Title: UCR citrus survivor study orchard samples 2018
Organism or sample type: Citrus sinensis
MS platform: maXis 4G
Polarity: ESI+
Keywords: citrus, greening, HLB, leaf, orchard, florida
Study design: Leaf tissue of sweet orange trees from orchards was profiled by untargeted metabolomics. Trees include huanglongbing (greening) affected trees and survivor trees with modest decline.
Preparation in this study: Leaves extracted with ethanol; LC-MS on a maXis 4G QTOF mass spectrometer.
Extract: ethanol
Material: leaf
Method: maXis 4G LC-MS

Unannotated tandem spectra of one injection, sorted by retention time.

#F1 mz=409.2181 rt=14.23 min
{"x": [97.0672, 133.0651, 146.1033, 147.0467, 179.1040, 207.0730, 221.1171, 223.0895, 248.1302, 256.1207, 276.0086, 279.1129, 283.1224, 291.1517, 295.1127, 295.1479, 322.1763, 335.1945, 345.2403, 407.2087, 407.2343, 407.2761], "abundance": [357, 489, 273, 294, 566, 357, 349, 349, 336, 371, 322, 336, 336, 377, 503, 280, 280, 377, 643, 587, 1000, 342]}

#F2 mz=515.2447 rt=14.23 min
{"x": [123.0425, 137.0571, 165.0566, 179.0650, 181.0820, 196.1023, 221.1167, 237.1100, 253.0996, 255.1208, 263.1566, 265.1415, 286.1291, 325.1595, 348.0829, 369.1805, 455.2322, 512.5107, 513.1786, 513.2784, 513.3867, 515.2491], "abundance": [159, 259, 159, 254, 358, 177, 168, 504, 250, 349, 198, 190, 164, 168, 211, 155, 155, 259, 155, 345, 271, 1000]}

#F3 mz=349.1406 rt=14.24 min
{"x": [121.0989, 123.0433, 137.0558, 148.0326, 171.0841, 179.0810, 181.0871, 183.1332, 193.0812, 221.0735, 221.1216, 232.1095, 237.1130, 263.1552, 276.1192, 283.1187, 290.1438, 291.1227, 347.1553, 347.2180, 347.2368, 349.1408], "abundance": [23, 24, 25, 29, 25, 25, 36, 26, 39, 25, 41, 24, 37, 33, 24, 27, 55, 39, 77, 37, 48, 1000]}

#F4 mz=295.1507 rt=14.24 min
{"x": [107.0866, 119.0226, 123.0434, 125.0252, 135.0456, 137.0576, 165.0859, 166.0904, 181.0854, 186.0641, 195.0990, 217.9812, 220.2438, 222.2223, 237.1110, 252.0529, 270.9926, 277.1355, 283.0267, 293.1196, 293.1736, 295.1499], "abundance": [70, 72, 133, 133, 120, 100, 85, 59, 120, 63, 114, 55, 55, 70, 255, 68, 98, 61, 74, 81, 105, 1000]}

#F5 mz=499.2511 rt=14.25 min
{"x": [123.0393, 137.0571, 138.0630, 188.0267, 193.0797, 193.1263, 217.0820, 226.9479, 237.1035, 239.1264, 253.0995, 255.1159, 268.0984, 284.9777, 295.1412, 309.1643, 357.1514, 425.2125, 496.2596, 497.2285, 497.2685, 499.2490], "abundance": [599, 284, 257, 185, 234, 225, 212, 266, 234, 189, 234, 293, 284, 185, 212, 374, 185, 243, 342, 959, 915, 1000]}

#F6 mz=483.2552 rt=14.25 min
{"x": [80.9508, 121.0639, 123.0416, 177.0895, 181.0741, 193.0889, 195.1006, 207.1009, 235.1276, 239.1002, 251.1255, 253.0726, 253.1048, 277.1514, 280.1546, 333.1934, 351.1764, 407.2036, 480.2276, 480.3040, 481.2468, 483.2613], "abundance": [115, 252, 228, 258, 149, 246, 210, 137, 195, 134, 134, 128, 112, 140, 137, 137, 249, 204, 140, 122, 653, 1000]}

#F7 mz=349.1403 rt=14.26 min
{"x": [97.0191, 108.0893, 122.0293, 124.9485, 139.0783, 179.0614, 195.1977, 201.1643, 237.1058, 251.1161, 275.1663, 277.1444, 281.1266, 291.1869, 291.2371, 292.1516, 313.1469, 333.2257, 347.1480, 347.1883, 347.2530, 349.1438], "abundance": [33, 32, 42, 37, 48, 34, 38, 37, 34, 33, 48, 44, 52, 56, 69, 36, 36, 41, 60, 39, 51, 1000]}

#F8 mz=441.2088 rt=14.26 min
{"x": [107.0445, 121.0609, 123.0417, 125.0212, 151.0705, 165.0865, 177.0907, 179.0638, 181.0718, 193.0912, 193.1215, 195.0974, 196.0736, 197.0760, 209.0717, 211.0911, 237.1029, 311.1627, 313.1662, 421.2279, 439.1887, 439.2277], "abundance": [329, 428, 1000, 382, 592, 309, 342, 382, 487, 414, 467, 401, 434, 362, 322, 362, 704, 553, 316, 355, 849, 822]}

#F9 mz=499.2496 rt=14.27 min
{"x": [123.0415, 163.0746, 181.0783, 182.0851, 209.0783, 221.1102, 233.1168, 237.1058, 251.1206, 253.1034, 273.0620, 284.0937, 297.1337, 364.0643, 377.2098, 423.1914, 437.2114, 495.2398, 496.2245, 497.2415, 497.3953, 499.2540], "abundance": [472, 203, 241, 196, 182, 143, 175, 346, 210, 164, 147, 154, 154, 154, 150, 175, 154, 192, 178, 1000, 171, 682]}

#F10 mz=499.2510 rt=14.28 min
{"x": [81.0695, 125.0136, 137.0552, 181.0820, 187.0742, 195.0961, 223.0959, 224.0990, 235.1286, 247.1334, 248.1384, 249.1219, 252.8637, 267.1229, 293.1447, 311.1450, 367.1744, 369.1958, 407.1067, 425.2086, 496.2670, 497.2363], "abundance": [162, 196, 351, 247, 177, 284, 166, 148, 258, 225, 170, 184, 148, 162, 221, 292, 281, 151, 155, 170, 170, 1000]}

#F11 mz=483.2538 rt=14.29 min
{"x": [109.1023, 121.0611, 121.1063, 123.0411, 125.0580, 139.0717, 163.0699, 181.0862, 235.1273, 237.1096, 239.0918, 244.0601, 251.0790, 252.0634, 263.1490, 279.1472, 293.1357, 353.1895, 393.1474, 441.3273, 481.2480, 483.2496], "abundance": [152, 99, 108, 205, 248, 142, 120, 106, 94, 284, 125, 116, 154, 133, 94, 104, 133, 171, 118, 120, 1000, 253]}

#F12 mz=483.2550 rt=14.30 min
{"x": [111.0798, 123.0416, 137.0613, 181.0837, 195.0563, 209.0863, 235.1039, 237.1079, 251.0697, 263.1346, 265.1349, 279.1174, 282.1458, 293.1362, 305.9732, 311.1391, 345.2199, 424.2022, 480.2567, 481.1852, 481.2553, 483.2512], "abundance": [362, 754, 214, 607, 188, 223, 188, 308, 281, 214, 210, 330, 188, 250, 183, 214, 241, 188, 205, 183, 1000, 786]}

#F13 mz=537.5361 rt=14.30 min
{"x": [221.1215, 223.0929, 235.1301, 265.1086, 279.1232, 281.0804, 281.2898, 282.0890, 282.2771, 283.2867, 286.1621, 290.7990, 299.3029, 318.7931, 336.8028, 363.7869, 453.7912, 471.7908, 489.8064, 535.2643, 535.3914, 537.5402], "abundance": [113, 203, 105, 113, 126, 1000, 143, 216, 927, 101, 120, 107, 120, 105, 191, 205, 143, 113, 465, 205, 199, 518]}

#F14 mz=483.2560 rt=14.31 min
{"x": [90.9756, 165.0489, 179.0723, 179.1081, 189.0528, 209.1175, 223.0937, 237.1076, 241.0640, 253.1092, 293.1401, 312.1522, 345.2416, 351.1822, 372.0463, 393.2242, 441.3125, 463.0730, 480.1199, 480.2270, 480.2882, 481.2411], "abundance": [352, 236, 204, 199, 320, 176, 264, 296, 255, 241, 227, 306, 324, 292, 185, 241, 181, 190, 185, 361, 204, 1000]}

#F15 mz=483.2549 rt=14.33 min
{"x": [117.9554, 123.0411, 166.0557, 181.0609, 183.0661, 197.0735, 208.0755, 235.1235, 237.1100, 254.1505, 255.1538, 270.0819, 281.0979, 299.0896, 345.2404, 349.1605, 353.1743, 353.1938, 413.2507, 423.2028, 481.2448, 483.2513], "abundance": [158, 218, 218, 151, 141, 204, 137, 225, 345, 176, 137, 215, 151, 169, 190, 148, 183, 215, 190, 169, 1000, 666]}

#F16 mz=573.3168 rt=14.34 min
{"x": [137.0564, 139.0762, 142.9961, 183.1098, 196.1041, 209.0784, 225.2747, 237.1107, 243.1708, 249.1129, 297.1848, 345.2403, 346.2478, 349.1440, 447.0753, 527.2103, 570.2553, 570.2883, 571.2578, 571.2903, 571.3680, 571.5775], "abundance": [364, 229, 160, 193, 240, 273, 167, 294, 444, 215, 164, 1000, 393, 422, 182, 164, 291, 302, 327, 324, 193, 171]}

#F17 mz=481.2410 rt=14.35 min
{"x": [103.0145, 121.0671, 218.0589, 235.0959, 237.1120, 248.0988, 251.0182, 251.0668, 252.0757, 267.0613, 269.0813, 295.1550, 311.1482, 327.2722, 419.2427, 423.2381, 434.2086, 440.8146, 479.1817, 479.2545, 479.3299, 481.2399], "abundance": [75, 89, 97, 80, 200, 71, 75, 1000, 151, 76, 138, 118, 78, 71, 84, 133, 75, 87, 128, 160, 140, 326]}

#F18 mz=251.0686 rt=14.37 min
{"x": [80.9497, 82.9433, 90.9736, 165.0333, 170.1026, 191.0711, 193.2230, 194.0914, 194.1179, 195.0665, 205.9275, 208.9639, 238.0612, 249.1551, 251.0707], "abundance": [142, 122, 62, 67, 70, 27, 112, 65, 85, 72, 80, 70, 90, 127, 1000]}

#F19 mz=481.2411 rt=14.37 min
{"x": [123.0451, 131.0747, 163.0731, 183.0612, 189.0560, 193.0850, 212.0900, 221.1184, 237.0450, 249.1082, 251.0697, 252.0763, 253.0948, 253.1465, 269.0760, 295.1574, 324.1226, 371.9720, 425.2552, 479.2198, 479.2661, 479.3200], "abundance": [189, 68, 77, 124, 63, 110, 68, 84, 73, 63, 1000, 168, 98, 134, 163, 195, 63, 68, 79, 221, 82, 142]}

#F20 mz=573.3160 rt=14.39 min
{"x": [81.0318, 84.0890, 97.0614, 111.0797, 148.9940, 187.0444, 197.0795, 221.1150, 235.1365, 243.1766, 271.0760, 275.2059, 309.1335, 311.1769, 331.1889, 345.2462, 349.1494, 479.3545, 539.0909, 570.2888, 571.2711, 571.3099], "abundance": [202, 118, 144, 173, 112, 156, 161, 130, 127, 280, 127, 144, 121, 118, 127, 1000, 245, 121, 141, 164, 262, 277]}

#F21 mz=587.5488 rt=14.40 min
{"x": [90.9731, 121.0643, 123.0406, 125.0564, 144.0764, 145.0168, 159.1164, 195.1011, 198.0158, 205.1173, 240.0877, 279.1146, 281.1070, 328.1625, 345.2418, 361.2386, 373.9755, 431.3225, 446.0170, 585.2789, 585.5240, 587.5463], "abundance": [107, 146, 201, 129, 87, 109, 92, 89, 92, 109, 94, 119, 92, 104, 144, 109, 139, 94, 112, 260, 104, 1000]}

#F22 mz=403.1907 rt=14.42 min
{"x": [123.0380, 137.0559, 137.1309, 147.0408, 153.9431, 159.1160, 196.0705, 197.0793, 213.0492, 243.1077, 253.1449, 301.1065, 334.9915, 335.1243, 339.1907, 343.2220, 344.2300, 361.2448, 361.2646, 389.6944, 401.1773, 401.2861], "abundance": [177, 558, 195, 363, 248, 177, 204, 429, 265, 208, 190, 208, 177, 403, 204, 221, 217, 221, 239, 208, 1000, 491]}

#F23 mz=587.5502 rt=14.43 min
{"x": [123.0425, 125.0189, 125.0591, 153.0513, 199.1046, 226.9495, 243.1754, 252.9761, 253.1007, 259.0986, 263.0031, 311.1437, 318.8957, 327.1714, 345.2502, 346.2480, 363.1748, 392.3658, 495.2065, 585.2914, 585.4808, 587.5519], "abundance": [339, 109, 148, 134, 123, 139, 243, 107, 120, 150, 115, 156, 107, 115, 199, 134, 128, 109, 109, 156, 137, 1000]}

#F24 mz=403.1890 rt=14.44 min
{"x": [80.9476, 82.9459, 83.0841, 86.1053, 123.0402, 140.9807, 183.0223, 189.0510, 197.0802, 265.1480, 271.1163, 286.8270, 291.1538, 334.1233, 335.1269, 336.1277, 337.1581, 343.2273, 352.1163, 401.1799, 401.2147, 403.1853], "abundance": [361, 136, 139, 116, 299, 116, 126, 136, 344, 119, 228, 112, 112, 197, 1000, 129, 119, 119, 150, 187, 395, 500]}

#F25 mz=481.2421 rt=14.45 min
{"x": [82.9468, 96.9221, 123.0430, 177.0897, 216.9242, 222.0872, 226.9531, 239.0800, 251.0676, 252.0726, 261.1516, 269.0778, 276.1636, 337.1934, 345.2425, 351.1842, 410.2717, 411.2068, 419.2994, 478.2264, 479.2340, 481.2471], "abundance": [107, 99, 307, 121, 138, 101, 103, 169, 1000, 215, 101, 259, 114, 101, 136, 118, 105, 92, 99, 123, 274, 605]}

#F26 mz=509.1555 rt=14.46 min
{"x": [123.0402, 181.0829, 191.0696, 223.0970, 237.1084, 248.1072, 251.0676, 252.0683, 265.0850, 266.0752, 269.0766, 277.1399, 281.0762, 282.0828, 287.1343, 299.0926, 339.1447, 371.1639, 433.1734, 507.1756, 507.2957, 507.3983], "abundance": [121, 87, 101, 115, 103, 62, 454, 108, 165, 83, 96, 92, 1000, 240, 61, 226, 70, 71, 78, 593, 139, 75]}

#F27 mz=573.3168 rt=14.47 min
{"x": [81.0314, 125.0556, 169.0528, 197.0787, 205.0505, 211.0872, 243.1696, 244.1774, 267.1250, 293.1691, 301.9884, 345.2411, 346.2435, 349.1453, 407.1642, 441.2190, 501.1223, 503.2028, 515.4576, 570.2826, 571.2897, 571.5228], "abundance": [353, 335, 105, 136, 89, 91, 285, 107, 101, 116, 87, 1000, 411, 172, 93, 107, 89, 97, 114, 126, 211, 143]}

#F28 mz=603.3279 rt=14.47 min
{"x": [81.0290, 81.0708, 86.1052, 125.0567, 160.0436, 167.0890, 178.0308, 195.1143, 211.0946, 247.0572, 261.1788, 299.0986, 345.2375, 346.2459, 347.2480, 349.1442, 533.4691, 600.5374, 601.2647, 601.3573, 601.4345, 601.5519], "abundance": [444, 112, 115, 137, 117, 112, 142, 115, 173, 131, 137, 115, 1000, 447, 182, 604, 168, 212, 115, 140, 145, 196]}

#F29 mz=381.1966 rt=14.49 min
{"x": [80.9459, 90.9779, 106.9565, 107.9733, 121.0620, 185.8957, 195.1014, 223.0952, 243.0938, 243.9446, 249.1124, 255.1315, 257.0793, 304.0600, 313.1447, 314.1526, 323.1416, 379.1732, 379.2122, 379.2432, 379.2753, 381.1933], "abundance": [162, 142, 90, 133, 122, 97, 104, 140, 93, 95, 90, 106, 176, 97, 571, 212, 138, 194, 185, 111, 178, 1000]}

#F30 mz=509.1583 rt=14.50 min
{"x": [149.0177, 161.0199, 164.0766, 193.0836, 206.8943, 244.0800, 251.0705, 252.0690, 265.0813, 267.0915, 269.0788, 280.1294, 281.0818, 282.0848, 299.0824, 323.1474, 423.2423, 461.0097, 487.8040, 506.2773, 507.1763, 507.2719], "abundance": [88, 123, 90, 79, 77, 81, 581, 129, 342, 129, 158, 77, 1000, 232, 116, 149, 81, 86, 114, 88, 941, 285]}

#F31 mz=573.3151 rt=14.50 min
{"x": [80.9481, 82.0303, 125.0561, 177.1145, 225.1146, 233.0285, 243.1712, 244.9363, 279.0963, 285.0063, 345.2413, 346.2500, 349.1367, 489.4347, 530.3904, 570.2593, 570.3048, 571.2277, 571.2704, 571.3220, 571.4868, 571.5515], "abundance": [132, 103, 357, 130, 108, 111, 187, 146, 124, 146, 1000, 316, 359, 138, 149, 154, 132, 170, 162, 108, 141, 276]}

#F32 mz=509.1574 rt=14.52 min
{"x": [151.0814, 166.0852, 174.9872, 181.0850, 193.0825, 222.1146, 226.9486, 249.1115, 251.0675, 255.0587, 265.0847, 268.9804, 269.0792, 270.0789, 277.1989, 279.1588, 281.0772, 282.0876, 299.0878, 451.2741, 507.1810, 507.3123], "abundance": [96, 107, 92, 123, 145, 87, 141, 101, 676, 94, 224, 94, 269, 92, 94, 89, 1000, 311, 221, 96, 532, 174]}

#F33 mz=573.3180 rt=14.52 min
{"x": [90.9754, 94.0736, 123.0465, 125.0571, 183.0995, 197.1243, 212.1474, 243.1721, 251.1262, 253.0963, 269.0771, 338.1096, 345.2408, 346.2410, 349.1419, 350.1418, 382.1966, 386.2663, 532.9564, 556.8567, 571.2596, 571.4496], "abundance": [67, 50, 49, 181, 68, 58, 53, 304, 63, 52, 67, 62, 1000, 233, 189, 98, 52, 64, 62, 50, 118, 78]}

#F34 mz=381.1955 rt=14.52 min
{"x": [93.0315, 123.0438, 129.9621, 137.0606, 173.0593, 180.0770, 193.0863, 221.0212, 242.9364, 257.0844, 258.0865, 271.0999, 307.1455, 311.1413, 313.1450, 314.1533, 321.1671, 379.1851, 379.2149, 379.2408, 379.2994, 381.1917], "abundance": [109, 85, 87, 173, 130, 97, 85, 87, 87, 258, 106, 206, 156, 116, 1000, 206, 99, 218, 111, 90, 92, 558]}

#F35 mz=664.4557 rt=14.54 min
{"x": [81.0301, 90.9764, 139.0715, 158.9674, 160.9679, 184.8909, 194.9884, 216.9217, 226.9534, 232.8920, 243.1721, 251.1407, 267.1483, 333.1022, 345.2364, 362.9256, 389.1050, 396.2226, 495.2708, 627.0068, 661.5212, 664.4601], "abundance": [101, 45, 56, 67, 51, 71, 57, 51, 146, 52, 136, 54, 52, 45, 169, 51, 45, 183, 62, 46, 51, 1000]}

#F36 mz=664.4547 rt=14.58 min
{"x": [158.9641, 184.8875, 216.9271, 226.9491, 260.7848, 283.0150, 303.1591, 340.2832, 345.2365, 362.9199, 396.2090, 420.2002, 420.8799, 421.2155, 430.8999, 438.2281, 439.2308, 610.5341, 661.6393, 662.2017, 662.4308, 664.4536], "abundance": [72, 32, 30, 94, 20, 22, 25, 20, 175, 20, 152, 21, 25, 27, 33, 44, 29, 22, 22, 23, 57, 1000]}

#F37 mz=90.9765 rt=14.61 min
{"x": [78.9984, 88.0044, 88.5047, 89.0012], "abundance": [547, 1000, 136, 394]}

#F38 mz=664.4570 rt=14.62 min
{"x": [81.0309, 125.0574, 161.1281, 183.1025, 189.9771, 211.1010, 243.1728, 261.1807, 334.1239, 345.2385, 346.2477, 359.1625, 361.2155, 403.2044, 461.7810, 462.7722, 469.7709, 489.8563, 579.2830, 579.3613, 620.7413, 664.4592], "abundance": [54, 115, 54, 57, 54, 80, 240, 89, 85, 1000, 74, 51, 48, 77, 56, 56, 50, 65, 50, 56, 54, 802]}

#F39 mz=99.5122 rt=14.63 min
{"x": [78.9994, 79.9971, 80.8861, 83.9950, 88.0049, 89.0026, 92.9486, 97.0096, 97.0352, 98.0063], "abundance": [191, 145, 64, 51, 1000, 263, 72, 976, 92, 579]}

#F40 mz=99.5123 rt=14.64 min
{"x": [75.8800, 76.9334, 78.0005, 78.9978, 79.9970, 83.9996, 84.9432, 84.9957, 87.0033, 88.0044, 89.0014, 93.0001, 96.8795, 97.0094, 98.0074], "abundance": [20, 13, 13, 101, 46, 36, 11, 12, 56, 604, 131, 11, 11, 1000, 232]}

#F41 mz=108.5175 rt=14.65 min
{"x": [77.0133, 77.9984, 81.9377, 82.9972, 84.0795, 85.0058, 86.0062, 87.0040, 87.0724, 88.0045, 91.8690, 93.9999, 96.0099, 97.0102, 97.9351, 98.0123, 98.9529, 99.0121, 99.9494, 100.0096, 105.0131, 106.0223], "abundance": [49, 191, 38, 179, 43, 87, 198, 1000, 38, 324, 59, 39, 835, 133, 37, 299, 39, 85, 120, 38, 47, 36]}

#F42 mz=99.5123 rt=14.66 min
{"x": [77.9974, 78.9977, 79.9987, 84.9934, 87.0037, 88.0043, 89.0015, 91.9542, 93.0024, 93.9979, 96.0092, 97.0090, 98.0074], "abundance": [48, 82, 25, 24, 211, 746, 178, 20, 50, 31, 76, 1000, 396]}

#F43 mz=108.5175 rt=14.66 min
{"x": [77.0014, 77.9992, 79.9348, 81.0333, 82.9962, 83.9956, 85.0058, 86.0069, 87.0041, 88.0036, 89.0045, 90.9455, 95.0121, 96.0093, 96.9729, 96.9934, 97.0094, 98.0146, 99.9481, 100.9449, 105.0126, 106.0118], "abundance": [64, 159, 32, 21, 76, 19, 47, 135, 963, 127, 21, 21, 64, 1000, 23, 19, 109, 140, 50, 48, 66, 23]}

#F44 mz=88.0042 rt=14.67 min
{"x": [77.0032, 77.9994, 80.9384, 82.9976, 85.0028, 86.0081], "abundance": [110, 1000, 110, 297, 147, 97]}

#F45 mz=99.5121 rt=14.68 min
{"x": [77.9995, 78.9991, 82.9974, 86.9408, 87.0038, 88.0045, 88.0214, 96.0097, 97.0087, 98.0071], "abundance": [98, 137, 112, 63, 636, 1000, 144, 531, 575, 582]}

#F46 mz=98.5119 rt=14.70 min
{"x": [77.0026, 77.9986, 78.9988, 79.0178, 79.9987, 81.9574, 82.9961, 86.0067, 87.0042, 87.0846, 87.9689, 88.0029, 88.0244, 90.9883, 93.0014, 95.9289, 96.0089, 96.9659, 97.0088], "abundance": [30, 134, 49, 17, 17, 18, 43, 34, 1000, 22, 17, 84, 40, 27, 23, 14, 854, 20, 237]}

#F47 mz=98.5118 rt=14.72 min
{"x": [77.9986, 79.0010, 79.0179, 81.9351, 81.9979, 82.9925, 83.9965, 84.0134, 86.0058, 86.9406, 86.9672, 87.0040, 87.0526, 88.0047, 89.0020, 90.0091, 90.9469, 92.0011, 95.0103, 95.9653, 96.0091, 97.0091], "abundance": [112, 12, 34, 19, 20, 26, 12, 14, 28, 14, 16, 1000, 18, 38, 31, 15, 13, 11, 13, 23, 600, 20]}

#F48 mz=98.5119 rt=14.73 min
{"x": [77.9991, 78.9985, 79.0165, 82.9971, 86.0047, 87.0042, 88.0054, 88.0230, 88.0884, 92.0049, 96.0092, 97.0090], "abundance": [179, 31, 48, 64, 34, 1000, 84, 43, 12, 22, 758, 147]}

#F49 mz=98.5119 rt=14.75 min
{"x": [77.9988, 78.9993, 82.9948, 86.0062, 87.0042, 88.0061, 88.9510, 89.0068, 89.1071, 89.8860, 92.0017, 94.0077, 96.0097, 97.0064], "abundance": [251, 22, 20, 33, 1000, 58, 29, 15, 20, 15, 16, 25, 911, 34]}

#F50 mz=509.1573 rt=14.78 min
{"x": [229.0841, 243.0660, 251.0684, 252.0748, 265.0853, 267.0979, 269.0833, 272.0743, 280.0675, 280.1374, 281.0791, 282.0827, 283.0821, 285.0415, 299.0923, 300.0993, 303.0148, 303.0521, 371.1056, 386.1064, 401.1060, 507.1750], "abundance": [37, 44, 539, 65, 137, 32, 82, 26, 24, 31, 1000, 216, 24, 29, 199, 22, 35, 36, 24, 43, 30, 30]}

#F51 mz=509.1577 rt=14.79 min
{"x": [213.0523, 243.0652, 251.0686, 252.0737, 265.0836, 267.0993, 269.0770, 281.0786, 282.0836, 283.0298, 283.0852, 285.0458, 285.1177, 290.0800, 299.0892, 300.0879, 320.0428, 386.1153, 392.1050, 393.1070, 401.1165, 402.1061], "abundance": [46, 73, 674, 104, 142, 75, 116, 1000, 150, 23, 44, 30, 24, 40, 198, 50, 26, 73, 42, 55, 41, 44]}

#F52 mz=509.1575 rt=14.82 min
{"x": [211.0801, 213.0598, 228.0844, 229.0854, 251.0681, 252.0708, 259.0947, 265.0852, 267.0946, 269.0782, 270.0836, 281.0790, 282.0804, 283.0757, 290.0798, 299.0918, 300.0966, 311.1269, 386.1083, 401.1168, 402.1212, 491.6536], "abundance": [28, 47, 26, 38, 493, 90, 39, 169, 41, 106, 26, 1000, 164, 32, 27, 196, 32, 25, 31, 56, 26, 28]}

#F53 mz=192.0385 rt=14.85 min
{"x": [113.9618, 121.0258, 128.0622, 128.9510, 130.0070, 141.0758, 142.0066, 146.9613, 159.0436, 160.0154, 163.0223, 167.9796, 169.0228, 170.0199, 170.0403, 170.2186, 172.0266, 174.0956, 181.0280, 185.0616, 187.2033, 192.0348], "abundance": [298, 108, 182, 1000, 132, 174, 113, 224, 174, 111, 137, 148, 111, 121, 116, 150, 504, 142, 422, 493, 166, 153]}

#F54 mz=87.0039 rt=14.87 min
{"x": [77.0034, 78.0034, 87.0042], "abundance": [750, 673, 1000]}

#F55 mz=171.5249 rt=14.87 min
{"x": [84.9547, 104.0084, 120.0069, 122.0277, 128.9589, 129.9496, 130.0082, 130.9678, 131.9290, 131.9771, 132.0076, 139.9894, 146.9608, 148.9745, 149.9436, 150.0118, 159.0170, 159.0426, 160.1681, 166.9885, 168.0390, 169.0217], "abundance": [201, 294, 161, 167, 147, 147, 217, 615, 197, 244, 174, 241, 207, 214, 157, 1000, 174, 161, 151, 137, 151, 401]}

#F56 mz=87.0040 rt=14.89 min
{"x": [85.0069, 87.0011], "abundance": [1000, 968]}

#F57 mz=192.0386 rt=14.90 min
{"x": [74.9806, 126.9576, 128.9514, 129.9544, 131.9724, 135.0458, 146.9605, 157.0563, 160.0163, 164.9876, 167.9790, 170.0396, 172.0243, 175.0414, 178.0580, 180.0378, 181.0319, 185.0596, 186.0589, 187.0364, 189.0523, 192.0389], "abundance": [127, 221, 586, 159, 223, 145, 436, 120, 299, 150, 164, 154, 623, 279, 120, 174, 429, 556, 164, 142, 351, 1000]}

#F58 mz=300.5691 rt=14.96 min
{"x": [147.0440, 175.0378, 183.0777, 185.0624, 187.0730, 189.0579, 190.8739, 213.0542, 214.0571, 228.0803, 229.0861, 231.1004, 243.0640, 266.0548, 272.0603, 275.0569, 281.0682, 286.0113, 287.0641, 288.0640, 290.0806, 297.0701], "abundance": [181, 307, 133, 141, 84, 84, 107, 1000, 279, 133, 295, 200, 108, 107, 92, 365, 141, 139, 102, 87, 165, 127]}

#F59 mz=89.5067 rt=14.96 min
{"x": [76.9998, 77.9986, 79.0003, 79.9431, 81.9381, 81.9985, 82.9383, 82.9964, 86.0055, 87.0038, 88.0037], "abundance": [25, 278, 25, 25, 185, 22, 40, 53, 48, 1000, 57]}

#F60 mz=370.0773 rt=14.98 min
{"x": [185.0603, 187.0400, 213.0558, 220.9547, 228.0773, 229.0867, 244.9886, 246.9710, 247.0020, 260.9798, 264.9811, 276.9804, 280.9740, 284.9853, 285.0212, 286.9977, 303.0294, 329.0117, 345.0225, 346.0262, 347.0227, 348.0229], "abundance": [47, 40, 499, 41, 95, 172, 58, 66, 39, 79, 45, 76, 40, 60, 140, 49, 149, 501, 106, 45, 1000, 161]}

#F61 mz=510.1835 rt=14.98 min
{"x": [213.0517, 229.0857, 243.0652, 251.0682, 252.0716, 258.0900, 259.0937, 260.1023, 265.0839, 266.0871, 267.0993, 268.1017, 269.0797, 270.0804, 280.1315, 281.0783, 282.0817, 283.0861, 299.0891, 300.0944, 393.1051, 402.1154], "abundance": [24, 32, 21, 370, 94, 11, 14, 11, 73, 26, 31, 14, 86, 12, 12, 1000, 133, 18, 153, 28, 24, 12]}

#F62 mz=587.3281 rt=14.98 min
{"x": [125.0577, 183.0826, 213.0536, 228.0768, 229.0865, 239.0692, 243.0639, 243.1707, 265.0828, 285.0224, 285.1080, 303.0560, 327.1594, 328.1617, 345.2412, 346.2458, 347.0208, 349.1363, 359.0237, 371.1058, 377.0357, 476.1366], "abundance": [72, 86, 187, 124, 113, 87, 167, 344, 238, 89, 98, 79, 239, 72, 1000, 323, 72, 197, 62, 139, 109, 195]}

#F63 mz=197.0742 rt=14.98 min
{"x": [128.0625, 128.9513, 129.0345, 139.0532, 141.0681, 143.0243, 144.0547, 151.0750, 152.0306, 153.0717, 157.0633, 161.0353, 170.0410, 173.0434, 175.0058, 179.0468, 179.0735, 182.0506, 185.0488, 191.0537, 193.0153, 193.0552], "abundance": [106, 166, 66, 126, 117, 217, 68, 72, 166, 80, 103, 578, 1000, 112, 72, 260, 99, 197, 87, 104, 108, 71]}

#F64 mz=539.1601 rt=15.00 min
{"x": [141.0216, 147.1173, 195.0527, 228.0821, 229.0865, 243.0670, 251.0672, 258.0868, 280.1292, 281.0785, 282.0802, 283.0832, 299.0896, 300.0950, 311.1295, 313.0340, 331.0405, 349.0605, 403.0828, 419.1206, 426.1295, 427.1312], "abundance": [18, 20, 19, 18, 29, 20, 19, 19, 32, 1000, 117, 27, 106, 22, 19, 16, 32, 39, 23, 24, 33, 18]}

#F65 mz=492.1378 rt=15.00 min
{"x": [189.0522, 213.0538, 214.0557, 229.0840, 243.1069, 245.1182, 251.0667, 252.0694, 259.0962, 260.1010, 261.1001, 265.0849, 266.0877, 267.0984, 272.0647, 302.9987, 303.0388, 377.0976, 378.1001, 386.1019, 387.1024, 492.1417], "abundance": [43, 122, 27, 162, 29, 55, 237, 43, 47, 29, 36, 1000, 179, 210, 59, 32, 36, 49, 90, 146, 81, 35]}

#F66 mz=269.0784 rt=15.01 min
{"x": [98.9759, 131.0507, 168.0635, 168.9643, 177.1136, 179.1088, 202.8716, 213.0544, 229.0840, 236.1675, 238.0614, 248.0610, 248.2348, 250.9969, 257.0338, 257.0663, 258.0753, 259.0571, 260.2274, 262.9015, 266.0738, 267.0858], "abundance": [98, 126, 187, 115, 89, 187, 98, 204, 553, 100, 95, 141, 128, 150, 87, 462, 158, 163, 93, 89, 1000, 241]}
